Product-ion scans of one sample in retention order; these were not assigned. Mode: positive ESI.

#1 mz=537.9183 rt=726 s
129.9874/1000
135.0025/223
158.9691/382
176.0776/260
181.0935/252
197.9779/227
200.9540/761
226.9549/559
265.9612/727
271.1052/219
295.2054/231
333.1597/252
340.1598/235
486.8098/227

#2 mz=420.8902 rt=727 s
158.9634/258
173.1140/195
197.9783/238
216.9236/1000
219.7470/223
283.1577/211
287.1603/234
298.9203/195
301.0989/219
350.2021/215
353.2694/219
419.1728/219
419.2298/211
419.2760/508

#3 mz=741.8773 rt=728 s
129.9870/300
158.9644/369
200.9537/746
226.9538/752
265.9643/453
336.9275/1000
362.9326/251
381.2941/352
404.9190/303
430.9073/289
540.8965/226
625.8155/244
675.5953/345
739.5581/355

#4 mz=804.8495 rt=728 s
197.9699/276
200.9536/284
226.9535/1000
227.9601/289
265.9617/276
298.0126/306
362.9150/310
367.0670/289
430.9169/263
498.9079/354
566.8882/345
668.8317/259
702.8842/276
802.6768/293

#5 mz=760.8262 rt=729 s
158.9685/307
226.9518/1000
269.0414/317
284.9160/317
353.0952/297
358.8809/307
362.9260/342
373.2893/292
381.3106/292
420.8849/549
430.9204/668
441.9289/282
472.8987/342
491.9742/292

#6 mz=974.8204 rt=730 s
158.9665/159
226.9522/696
243.9546/189
294.9464/298
362.9280/379
363.9412/148
430.9182/936
438.1924/148
498.9034/638
499.9093/217
566.8928/1000
634.8826/404
674.9165/214
909.5974/153

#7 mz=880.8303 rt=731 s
217.1086/434
226.9530/987
270.9774/428
281.1819/408
404.9260/415
430.9143/454
440.9546/355
469.9167/355
472.9076/533
605.9026/869
608.8811/1000
610.9261/645
803.4381/388
812.4780/434

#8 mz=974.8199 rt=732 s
158.9638/242
226.9494/480
362.9305/325
430.9163/1000
431.9133/206
432.9244/156
498.9055/450
566.8901/747
634.8774/333
666.8338/172
702.8730/278
752.7597/175
770.7485/172
974.8064/158

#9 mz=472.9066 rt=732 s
129.9881/856
135.0010/331
141.9577/235
158.9646/378
159.1194/207
197.9753/179
200.9545/1000
222.9715/171
226.9456/203
244.9814/255
295.0960/199
407.2749/187
417.2883/163
471.3528/434

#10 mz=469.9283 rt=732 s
90.9773/295
123.0469/236
129.9883/1000
130.9883/215
137.0567/190
158.9647/667
189.0504/245
190.1026/169
200.9538/321
219.9594/266
226.9537/219
242.9422/173
265.9587/186
266.9758/181

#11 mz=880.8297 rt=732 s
158.9621/605
226.9532/1000
242.9351/414
265.9609/407
268.9598/537
270.9822/543
310.9163/420
336.9331/463
362.9252/586
401.9479/729
404.9176/944
430.9239/963
469.9264/549
472.9092/691

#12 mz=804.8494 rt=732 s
158.9656/207
226.9506/1000
242.9205/144
265.9622/154
406.9536/160
462.8788/197
465.2321/207
498.9025/154
530.8715/152
580.0248/149
634.8674/160
734.8214/146
749.2963/165
770.8528/173

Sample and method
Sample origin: Homo sapiens
Mass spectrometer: maXis
Preparation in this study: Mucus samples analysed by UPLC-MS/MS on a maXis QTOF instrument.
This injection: material: sinus mucus
Data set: CF sinusitis samples
